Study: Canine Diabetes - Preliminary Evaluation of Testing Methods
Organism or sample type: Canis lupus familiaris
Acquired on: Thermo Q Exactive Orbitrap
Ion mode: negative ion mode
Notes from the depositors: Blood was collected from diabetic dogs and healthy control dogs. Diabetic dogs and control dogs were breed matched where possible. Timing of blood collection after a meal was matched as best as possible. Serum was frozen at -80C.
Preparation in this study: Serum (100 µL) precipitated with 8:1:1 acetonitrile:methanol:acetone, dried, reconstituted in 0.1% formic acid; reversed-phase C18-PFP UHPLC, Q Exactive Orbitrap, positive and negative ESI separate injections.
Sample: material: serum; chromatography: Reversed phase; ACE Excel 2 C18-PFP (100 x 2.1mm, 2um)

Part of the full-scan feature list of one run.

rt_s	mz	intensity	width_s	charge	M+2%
589	443.1923	8.1e4	2	1	-
589	243.0331	2.0e5	5	-	-
589	159.0156	1.9e5	2	1	34
589	319.1396	8.7e4	2	1	-
590	303.1449	1.3e5	2	1	-
590	613.3591	1.1e5	2	1	-
591	471.2236	1.2e5	2	1	-
592	234.1134	1.0e5	2	1	-
593	475.1944	1.5e5	2	1	-
593	424.1977	8.4e4	2	1	-
593	397.1785	3.6e5	2	1	31
593	214.1448	3.6e5	2	1	-
594	151.0400	1.2e5	2	-	-
594	251.0536	1.7e5	2	1	-
595	471.2236	1.0e5	2	1	-
595	313.1192	8.3e4	2	1	-
596	146.9234	8.5e4	36	-	-
596	88.9877	6.4e5	4	1	-
596	92.0250	2.3e5	36	1	-
596	213.1132	3.8e5	2	1	-
596	512.2685	1.8e5	3	1	-
596	343.2124	1.6e5	2	1	-
597	336.6569	2.5e5	10	-	-
598	209.0368	3.4e5	2	1	-
598	226.0270	2.6e5	2	1	-
598	199.0081	1.4e5	2	1	31
598	241.1080	1.1e5	3	1	-
598	337.1588	9.3e4	10	2	-
598	178.0509	5.9e5	2	-	-
598	347.1246	3.3e5	3	1	4
598	134.0612	1.8e5	2	1	-
598	305.0881	1.7e5	2	1	-
598	277.0241	1.4e5	2	1	-
598	199.0975	9.5e4	2	1	-
598	192.9284	8.3e4	34	-	-
598	140.0430	4.3e5	2	-	-
599	329.1604	1.3e5	2	1	-
599	111.0199	1.0e5	57	-	-
599	120.0568	9.7e4	12	-	-
599	171.1027	4.0e5	3	1	-
599	582.2712	2.8e5	2	1	-
599	125.0356	1.3e5	12	-	-
599	225.0223	2.0e5	6	-	-
599	411.0808	1.5e5	3	1	-
599	339.0810	1.1e5	4	-	-
600	164.8362	3.0e5	2	-	-
600	495.2708	1.7e5	1	1	-
600	426.0488	1.4e5	3	1	-
600	205.7356	8.5e4	1	-	-
600	349.1095	6.6e5	3	1	-
600	405.9916	4.5e5	2	1	-
600	817.3926	2.7e5	2	1	-
600	661.1708	8.1e4	1	-	-
600	326.1246	5.4e5	2	1	-
600	674.3213	1.4e5	10	-	-
600	222.1133	6.3e5	2	1	-
600	107.0495	5.0e5	2	1	-
600	378.0952	3.5e5	2	1	-
600	886.3361	2.9e5	2	1	-
600	211.0971	1.7e5	3	-	-
600	376.1067	1.4e5	3	-	-
600	206.3544	9.2e4	3	-	-
600	896.2922	8.6e4	2	-	-
600	364.1635	7.9e4	3	-	-
600	107.0361	3.6e5	3	-	-
600	122.0361	2.9e5	30	-	-
600	145.0519	2.5e5	3	-	-
600	880.3186	2.5e5	2	1	-
600	645.1970	2.5e5	2	1	-
600	152.0465	1.6e5	2	-	-
600	134.0361	1.6e5	45	-	-
600	107.0249	1.6e5	27	-	-
600	108.0202	1.3e5	3	-	-
600	124.0517	1.2e5	6	-	-
600	503.2405	1.1e5	2	-	-
600	175.0620	9.1e4	1	-	-
601	651.1407	9.9e4	2	1	28
601	228.1601	3.0e5	2	-	-
601	407.9880	2.7e5	2	1	-
601	365.0963	1.7e5	3	1	-
601	340.0747	1.6e5	4	-	-
601	193.0901	1.2e5	4	-	-
601	651.2151	9.9e4	3	1	-
601	400.0773	8.0e4	3	-	-
601	92.0066	2.6e5	218	-	-
601	213.1128	1.1e5	2	-	-
601	241.0172	9.4e4	4	-	-
601	338.0776	5.3e5	4	-	-
601	416.0937	3.6e5	4	1	-
601	478.0638	1.5e5	4	-	-
602	173.1182	4.7e5	3	1	-
602	319.1296	6.5e5	4	1	3
603	164.9569	1.0e5	83	-	-
603	98.0245	9.4e4	117	-	-
603	243.0330	7.8e4	4	1	-
603	347.2436	2.5e5	2	1	-
604	207.0694	5.7e5	6	1	5
604	164.9272	4.7e5	51	-	-
604	166.9243	1.6e5	51	-	-
604	405.1916	2.5e5	2	1	-
